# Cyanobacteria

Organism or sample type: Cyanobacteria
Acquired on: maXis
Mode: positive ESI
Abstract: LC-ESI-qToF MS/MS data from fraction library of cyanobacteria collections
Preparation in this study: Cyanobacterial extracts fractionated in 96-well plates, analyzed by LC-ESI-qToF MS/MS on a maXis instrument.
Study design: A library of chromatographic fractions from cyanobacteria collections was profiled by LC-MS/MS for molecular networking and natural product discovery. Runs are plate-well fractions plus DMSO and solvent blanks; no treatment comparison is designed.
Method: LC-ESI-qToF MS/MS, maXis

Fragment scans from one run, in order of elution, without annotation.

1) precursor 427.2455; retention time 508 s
strong (>30%): 425.2863
medium (5-30%): 226.9519 427.2451
weak (<5%): 106.9572 113.0633 131.0873 145.0625 166.0868 167.1064 167.1733 171.1405 175.9162 219.0448 259.2100 277.1722 294.9393 301.2136 311.2190 311.2963 396.6687 402.7113 425.3916

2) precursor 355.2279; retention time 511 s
strong (>30%): 355.2273
medium (5-30%): 123.1178 151.1548 179.1426 207.0825 226.1127 238.0828 238.1442 288.9183 295.2160 296.8594 313.3744 315.1946 317.2930 319.2987 321.2287 336.3015 343.2003 353.1692 353.2233 353.2886 353.3599

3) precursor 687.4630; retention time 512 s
strong (>30%): 355.2268
medium (5-30%): 140.8564 239.0973 254.1351 259.1269 273.1225 278.9142 347.2155 356.2315 357.2185 365.8152 380.8742 419.2862 424.3086 509.4702 522.1734 613.4191 667.3975 683.3500 683.4332 684.4302 685.4340

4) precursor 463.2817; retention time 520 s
strong (>30%): 137.1217 163.0948 201.1241 239.1123 310.1805 325.9173 346.8851 348.0869 355.0711 391.2811 399.2802 419.1674 421.8563 423.3043 434.6706 438.9123 446.2294 460.3063 461.2802 461.3211 461.3614 463.2755

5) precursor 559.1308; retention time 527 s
strong (>30%): 559.1324
weak (<5%): 139.0742 163.0770 191.0469 194.0814 198.9712 201.1242 249.1822 259.1765 269.1870 282.0697 297.0821 301.0571 309.1126 319.2344 355.0825 373.1005 399.2922 438.4123 485.2685 533.6662 557.3809

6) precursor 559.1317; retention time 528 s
strong (>30%): 559.1326
weak (<5%): 223.0638 224.0613 225.0597 268.0053 268.9968 281.0510 282.0503 283.0417 287.0104 301.2115 302.2164 357.0680 371.1005 372.1018 373.0974 374.0979 375.0959

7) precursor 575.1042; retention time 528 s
strong (>30%): 534.3557 535.3571 575.1046
medium (5-30%): 111.0412 121.1037 188.1482 210.0595 235.2054 247.0916 273.1091 301.2027 307.1497 416.2111 437.1897 471.3564 489.3152 515.2527 532.3754 537.1577 543.8038 573.2927 573.3477

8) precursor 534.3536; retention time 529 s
strong (>30%): 223.0620 355.0688 371.0996 534.3557
medium (5-30%): 207.0276 221.1368 225.0467 232.1819 257.2498 266.9980 268.9782 281.0512 285.0094 299.0603 372.1035 373.0894 471.0929 490.3267 517.3416 531.3656 532.3588 532.8514

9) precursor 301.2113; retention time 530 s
strong (>30%): 257.2503 258.2506 301.2103
medium (5-30%): 95.0905 104.0773 109.1039 117.0672 121.1103 140.1534 155.0844 184.1250 202.1980 214.1834 215.8728 237.2243 239.2396 240.2416 257.0934 265.1931 268.1239 275.2675 276.2596

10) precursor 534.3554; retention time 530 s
strong (>30%): 355.0656 490.3322 534.3556
medium (5-30%): 207.0325 223.0640 225.0488 279.2281 297.0845 315.1698 316.1137 356.0703 357.2794 371.1001 372.0965 375.2957 486.3519 488.3110 494.3285 519.3586 531.3603 532.3197 532.3550

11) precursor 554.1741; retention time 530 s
strong (>30%): 223.0634 301.2111 371.0992
medium (5-30%): 207.0307 208.0382 225.0421 233.1296 257.2454 281.0515 285.0090 295.1955 297.0815 299.0609 300.0613 302.2162 313.2013 355.0672 372.0991 373.0993 537.3534 550.6509 551.3443

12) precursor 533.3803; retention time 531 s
strong (>30%): 533.3813
medium (5-30%): 205.0825 249.1836 261.1829 273.1851 357.2766 375.2869 515.3648 531.3500
weak (<5%): 217.0850 250.1886 272.1599 288.1986 327.1979 376.2929 377.2959 401.2753 409.2626 431.2739 481.3060 490.3282 495.3030

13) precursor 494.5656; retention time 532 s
strong (>30%): 492.3461 494.5658
medium (5-30%): 259.1619 453.3272 491.3232
weak (<5%): 109.1040 209.1120 223.1516 242.2898 270.2953 271.1760 276.2180 283.1639 315.1560 323.3018 355.7469 368.1862 373.2049 374.3166 427.2103 438.3546 491.3661

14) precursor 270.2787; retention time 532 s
strong (>30%): 270.2782
medium (5-30%): 123.1201 165.1317 177.1668 229.1932 248.7649 250.1761
weak (<5%): 175.1452

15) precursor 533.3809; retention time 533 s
strong (>30%): 533.3818
medium (5-30%): 205.0837 273.1825 375.2853 431.2770
weak (<5%): 135.0421 191.0647 193.0840 206.0864 232.1800 249.1826 250.1873 343.2239 357.2775 358.2805 376.2839 413.2645 497.3556 515.3660 516.3788 530.5183 531.3759

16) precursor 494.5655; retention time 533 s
strong (>30%): 494.5676
medium (5-30%): 153.0888 270.3182 425.2354 491.3635 492.3449
weak (<5%): 127.1488 129.0586 153.1307 157.1032 187.1453 243.2814 286.1515 287.1321 290.1408 349.2020 357.1482 449.3460 455.3203 469.2037 482.3093 491.3265

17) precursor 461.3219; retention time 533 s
strong (>30%): 461.3214
medium (5-30%): 155.1539 189.9568 215.0260 223.1427 225.0460 228.8981 269.1515 299.1852 303.2291 310.0514 345.1534 394.2235 399.4160 413.3951 418.3415 421.3073 421.3504 433.3365 441.3737 442.3882 445.3241

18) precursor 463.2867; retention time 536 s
strong (>30%): 461.2661 461.3160 463.2830
medium (5-30%): 140.9859 149.1285 183.1163 191.9553 194.8609 197.0614 207.0334 213.0372 233.1558 242.2762 287.1989 299.2360 338.1828 359.2901 363.2499 423.1729 429.2773 460.7841 461.1898

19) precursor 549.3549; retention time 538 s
strong (>30%): 213.1277 229.1239 271.1292 341.2114 359.2189 360.2264 461.2660 462.2705 533.3666 546.3527 547.3904 549.3486
medium (5-30%): 158.9667 235.0988 257.1957 259.1289 280.2350 305.1376 380.2297 405.2189 479.3652 482.2678

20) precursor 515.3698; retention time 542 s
strong (>30%): 515.3698
medium (5-30%): 205.0810 232.1183 245.1102 302.1802 357.2766 395.2234 413.2617 443.2756 447.1593 482.3059 497.3623
weak (<5%): 163.0695 193.0904 217.1670 230.1218 245.1874 259.1683 276.2288 301.2674 354.9777 455.7544

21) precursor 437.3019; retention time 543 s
strong (>30%): 434.2886 437.3047
medium (5-30%): 155.0696 157.1031 185.8979 193.1236 200.1083 203.1215 220.1417 227.2092 229.1268 251.1935 269.0795 299.2676 311.2733 325.7776 330.2534 367.2207 398.3070 399.2130 405.2509 435.3004

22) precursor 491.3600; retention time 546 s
strong (>30%): 144.0002 242.2840 276.1968 451.3173 469.3207 491.3623
medium (5-30%): 82.9037 191.1431 203.1412 230.1519 257.1476 267.2025 268.2965 270.3243 277.1455 277.1852 288.9267 380.2372 425.1487 469.2548 477.3150 489.3321

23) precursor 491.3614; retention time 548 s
strong (>30%): 451.3166 491.3647
medium (5-30%): 122.1021 133.0997 155.0695 226.9572 240.2737 288.9215 323.2204 343.1596 367.2242 423.3457 432.1934 432.2555 449.2526 452.3169 456.3702 463.3305 476.0681 478.3894 489.1027 489.3112

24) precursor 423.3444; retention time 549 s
strong (>30%): 423.3433
medium (5-30%): 107.0929 113.1012 129.0742 133.1019 135.1167 159.1159 161.1347 180.0864 203.1839 223.1452 311.2818 313.2684 344.1886 367.2914 375.2814 378.2896 385.2743 404.2535 405.3344 407.3690 421.2258

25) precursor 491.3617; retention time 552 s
strong (>30%): 491.3592
medium (5-30%): 117.0711 123.0401 135.0762 145.1026 157.1049 180.0833 191.1406 242.2817 277.1379 311.2037 367.2230 373.2032 381.2920 442.2858 445.3099 449.2977 465.3347 475.4720 488.3030 488.9559 489.3327

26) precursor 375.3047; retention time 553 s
strong (>30%): 375.3033
medium (5-30%): 111.0451 199.1377 207.1163 249.1636 251.1798 261.0320 287.2727 291.2103 315.2271 333.2765 340.1760 373.2730 373.3194
weak (<5%): 142.0771 154.9998 157.1061 163.1478 211.1505 299.1569 337.2098 361.7569

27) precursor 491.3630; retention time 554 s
strong (>30%): 449.3013 450.3031 491.3619
medium (5-30%): 135.1179 154.9973 165.0979 190.1262 219.1737 270.3139 274.2243 277.1389 293.1777 327.2256 421.2588 424.3644 463.3344 463.3885 467.3120 472.3255 489.1808 489.3057 489.3453

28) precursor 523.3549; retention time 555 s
strong (>30%): 259.1644 523.3578
medium (5-30%): 95.0884 135.1227 221.1343 231.0761 238.8044 274.1882 277.0953 286.1787 298.1939 317.9094 325.1163 355.1940 363.2036 479.3074 480.3317 507.3690 518.0696 520.3431 520.5891 521.3283

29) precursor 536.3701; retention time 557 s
strong (>30%): 536.3705
medium (5-30%): 187.0526 226.9603 270.1389 287.1555 315.9900 371.3349 467.2787 469.3261 488.3156 490.3315 491.3342 493.3323 533.2024 533.3733 534.3524
weak (<5%): 129.9892 270.9759 343.2225 401.9439 449.3246 493.1599

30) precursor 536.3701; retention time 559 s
strong (>30%): 536.3704
medium (5-30%): 173.0748 233.1350 262.2140 269.2884 355.2214 455.2744 472.3420 490.3229 533.3706 534.3629
weak (<5%): 187.1180 191.0717 211.1045 215.1426 226.9521 271.1397 303.1976 316.7899 329.0503 514.2687 519.3553

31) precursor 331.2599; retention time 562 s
strong (>30%): 331.2594
medium (5-30%): 109.1038 121.0621 123.1354 165.0164 192.1761 195.0750 211.1683 213.8951 217.1170 230.8738 257.2529 260.8943 288.1610 289.1759 290.9001 298.6962 319.2878 328.1808 329.0857 329.1704 329.2440

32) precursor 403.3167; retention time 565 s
strong (>30%): 403.3152
medium (5-30%): 125.0970 128.0677 131.0824 137.1423 145.1004 148.1264 170.9916 193.0013 195.1329 197.1338 209.9811 217.1282 229.2164 235.1926 293.2799 336.1035 347.2179 366.3163 385.1993 401.2902 401.3854

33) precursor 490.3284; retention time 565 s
strong (>30%): 201.1604 353.2433 449.2937 463.3302 465.3308 472.3138 487.3648 488.3317 490.3240
medium (5-30%): 123.0844 194.0005 257.1470 270.3126 284.1884 288.9141 295.7111 295.8754 321.7308 433.3166 445.2964 465.3705 471.4199

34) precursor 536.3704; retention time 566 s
strong (>30%): 536.3688
medium (5-30%): 159.1169 167.0649 256.1432 256.2654 264.1374 265.1797 268.3060 284.2123 373.2309 397.2269 489.4142 490.3309 492.3640 534.3646
weak (<5%): 145.1054 231.1095 272.1625 300.0731 343.2182 464.3428 489.8065

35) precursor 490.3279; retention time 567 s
strong (>30%): 110.0682 138.0855 162.0925 237.1531 242.2794 270.3142 301.2186 320.1272 387.3547 434.2970 444.3228 447.3224 447.3731 452.2812 463.3463 466.3665 469.1336 472.3189 473.3175 474.3196 488.3246 490.3287

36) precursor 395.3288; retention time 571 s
strong (>30%): 393.2103
medium (5-30%): 125.1342 125.1689 183.1152 191.1782 195.1161 197.1349 241.2064 250.1691 251.1745 269.1896 271.2010 307.2436 325.2502 353.1958 354.2089 357.2718 365.2430 377.3221 378.3239 393.2980 393.3476

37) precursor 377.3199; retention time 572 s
strong (>30%): 377.3181
medium (5-30%): 107.0932 131.0829 142.0733 143.0789 143.1136 150.0732 157.1013 158.1040 159.1154 159.1424 169.1008 199.1624 207.2087 223.1487 253.1971 283.0803 303.0698 307.1641 308.2566 327.2700 375.3306

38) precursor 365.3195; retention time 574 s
strong (>30%): 157.1004 365.3194
medium (5-30%): 125.1307 141.0716 142.0774 144.0671 150.0291 158.1096 159.1163 171.1178 173.1323 200.1124 200.1490 211.1626 212.1613 226.9542 247.1353 297.2330 321.7459 363.1603 363.2957 363.3174

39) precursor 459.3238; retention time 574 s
strong (>30%): 459.3228
medium (5-30%): 135.1182 166.0512 197.1315 203.1355 241.1906 274.1820 276.9236 334.2682 393.1964 425.7931 457.3684
weak (<5%): 109.0644 123.0802 165.0497 177.0871 184.0548 275.1087 288.1239 379.0856 387.2690 393.2714

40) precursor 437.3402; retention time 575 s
strong (>30%): 437.3412
medium (5-30%): 129.0696 135.0811 139.9883 140.8277 159.1244 160.1149 161.1010 164.1101 169.1029 189.1236 205.1596 238.2267 254.1313 259.2159 263.2327 281.2179 282.2332 344.1515 361.3108 389.8337 395.3097

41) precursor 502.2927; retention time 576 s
strong (>30%): 459.3219 460.3256 470.3013
medium (5-30%): 107.0435 145.1077 184.8842 268.9191 290.2553 403.3416 437.2461 456.2847 461.3289 463.3564 467.3209 471.3033 472.3066 481.3615 497.3170 499.3674 500.3252 500.5116 502.2934

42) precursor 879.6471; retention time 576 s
strong (>30%): 471.1047 473.1003
medium (5-30%): 116.0501 128.1444 172.1167 270.0203 439.3075 441.3715 442.3694 443.3670 447.3481 451.3195 452.3143 459.3261 460.3188 461.3251 466.5384 471.2953 472.1056 474.1040 475.1013
weak (<5%): 211.1508

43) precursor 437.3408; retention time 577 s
strong (>30%): 135.1171 187.1207 287.2384 437.3407
medium (5-30%): 109.1003 111.1167 146.9764 149.1337 161.1012 173.1377 189.1267 227.1973 235.1629 255.1829 259.2517 273.2309 295.2504 335.2224 383.3011 389.3043 402.2562 403.3745

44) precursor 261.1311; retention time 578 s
strong (>30%): 261.1293
medium (5-30%): 174.1102 175.1067 189.1046 193.1261 259.1713 259.2770
weak (<5%): 126.1342 228.7924 259.0688 259.1103

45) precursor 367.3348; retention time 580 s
strong (>30%): 367.3354
medium (5-30%): 111.0830 131.0835 132.0938 133.0996 145.1024 146.1043 147.1171 150.1460 159.1178 161.1307 173.1305 187.1532 188.1508 233.2533 234.1354 250.2564 261.2654 302.1519 324.3257 365.2744 365.3124

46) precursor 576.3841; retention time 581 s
strong (>30%): 576.3860
medium (5-30%): 145.0816 158.9616 159.0444 173.0748 201.1243 261.1100 280.2382 305.1410 306.2473 385.3294 424.2960 505.2975 528.8326 541.8291 544.3749 565.3986 573.3776 573.8778 574.2402 574.3801 574.4014

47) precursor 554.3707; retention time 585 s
strong (>30%): 551.3562 554.3699
medium (5-30%): 143.1110 187.0797 226.9602 237.1655 278.1866 287.1958 328.1988 330.2387 342.2055 352.8998 371.0970 415.2900 461.2631 507.3058 519.3075 521.2773 551.3973 551.6329 552.3594 552.6262

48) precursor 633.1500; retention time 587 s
strong (>30%): 633.1517
medium (5-30%): 223.0638 226.9506 362.9252 371.0972 373.0949
weak (<5%): 223.0920 225.0400 267.1280 282.0633 291.2349 345.1939 356.0726 372.1023 374.1001 430.9229 447.1194 564.1005 569.3633 599.9070 630.4297 631.3587

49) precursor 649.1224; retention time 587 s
strong (>30%): 649.1226
medium (5-30%): 158.9867 201.1611 209.1378 211.9992 224.0441 226.9525 287.1287 359.2192 442.8862 446.8859 447.2856 460.1104 465.2252 491.3676 493.2926 509.7979 559.4127 607.4751 608.8884 626.8969 645.4761

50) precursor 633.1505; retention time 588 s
strong (>30%): 633.1499
weak (<5%): 223.0622 224.0595 225.0577 226.9499 268.0016 268.9999 283.0472 297.0791 298.0829 299.0743 355.0732 356.0666 357.0682 362.9233 371.1007 372.1011 373.0974 374.1014 430.9136 447.1173 448.1177

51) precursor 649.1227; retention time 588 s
strong (>30%): 649.1232
medium (5-30%): 204.0977 261.2187 283.2870 284.1383 294.1838 379.9068 402.2273 469.8231 549.3386 586.7947 647.4114
weak (<5%): 145.1077 153.1327 162.1354 200.9602 242.8401 287.1717 352.1633 447.2760 489.2823 538.7521

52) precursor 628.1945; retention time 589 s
strong (>30%): 266.9974 355.0670 371.0992 372.1009
medium (5-30%): 207.0311 223.0615 268.9950 281.0516 285.0079 288.9177 297.0810 298.0786 299.0652 300.0585 343.0131 356.0684 373.0968 374.0959 430.0999 445.1177 446.1214 447.1213

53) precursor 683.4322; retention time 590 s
strong (>30%): 683.4301
medium (5-30%): 214.1290 224.9589 226.9567 243.1318 254.1282 282.2967 301.2220 325.0878 329.2447 357.0383 362.9288 381.2928 400.9993 429.0904 477.3492 520.3595 532.8569 613.3640 627.9323 628.5905 681.4512

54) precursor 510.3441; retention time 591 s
strong (>30%): 499.3483 508.5425 510.3402
medium (5-30%): 116.0528 151.1009 171.1170 188.1072 207.1024 288.9250 329.1765 397.2194 408.2805 430.3422 467.3516 471.1024 472.3362 496.3630 507.3301 507.8067 507.8581 508.3530 508.4550

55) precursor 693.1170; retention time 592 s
strong (>30%): 693.1188
medium (5-30%): 105.0682 163.1126 177.1295 181.1375 193.1594 216.9265 249.1445 272.1234 284.8671 311.2964 353.2925 371.0932 375.9194 401.3107 429.4016 507.1054 507.3026 541.3565 557.3857 593.4178 691.4459

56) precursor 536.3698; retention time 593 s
strong (>30%): 536.3676
medium (5-30%): 146.1139 171.1195 179.0697 228.2328 290.2081 320.2271 343.2184 439.2541 458.0038 459.2224 468.2335 471.8054 490.3338 491.3460 493.3204 513.2219 518.3452 519.3617 533.3762 534.2100 534.3531

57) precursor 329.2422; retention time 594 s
strong (>30%): 329.2429
medium (5-30%): 131.0849 167.0290 268.2709 286.2779 327.2498 327.3608
weak (<5%): 196.1771 199.1171 229.1025 241.1226 251.1649 253.1477 267.2545 273.1615 283.1735 285.2754 287.2914 295.2021 326.2956 327.2229

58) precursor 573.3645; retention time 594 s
strong (>30%): 573.3635
medium (5-30%): 133.0859 146.0971 150.1290 161.1263 165.0869 177.1665 254.1950 259.1617 267.2702 285.2802 286.2743 290.1810 458.1699 513.2039 516.3325 531.5307 535.3431 536.3708 570.3276 571.3268 571.4120

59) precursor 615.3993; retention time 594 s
strong (>30%): 329.2432 330.2404 613.3398
medium (5-30%): 191.0991 230.1306 235.1382 247.1352 279.1616 281.0980 305.1725 331.2370 346.1998 359.2196 381.1882 463.2909 522.3044 530.3295 573.3619 573.4388 574.3684 612.4053 613.4160

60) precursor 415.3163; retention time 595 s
strong (>30%): 415.3203
medium (5-30%): 121.0642 123.1175 142.0868 151.0348 157.1004 173.1401 208.1316 232.1787 247.2385 260.2326 261.1290 315.1591 352.2907 373.2811 379.3451 387.3745 396.3393 400.3328 413.2097 413.2621 413.3767

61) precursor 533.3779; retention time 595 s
strong (>30%): 149.1335 201.1608 305.1616 316.2515 349.2126 437.1798 462.3320 463.1710 465.2235 490.3240 491.3276 493.3365 530.5259 531.2776 531.3626 531.5268 533.3756
medium (5-30%): 131.0940 225.1979 249.1475 274.1292 363.1137

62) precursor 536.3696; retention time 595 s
strong (>30%): 536.3683
medium (5-30%): 191.1019 472.3149 490.3295 491.3325 492.3432 533.3718 534.3503
weak (<5%): 159.1121 173.1402 180.0759 221.1524 233.1167 348.2355 411.1845 418.3125 454.2983 473.3067 491.3761 494.3270 501.3817 533.2803

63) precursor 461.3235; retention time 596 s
strong (>30%): 461.3202
medium (5-30%): 111.1167 121.1059 189.0819 207.0882 226.9542 227.1821 260.0787 306.9022 307.2474 329.2451 339.3186 359.2115 383.3437 391.2852 401.3107 421.3131 427.3575 458.4172 459.2373 459.3459 459.3851
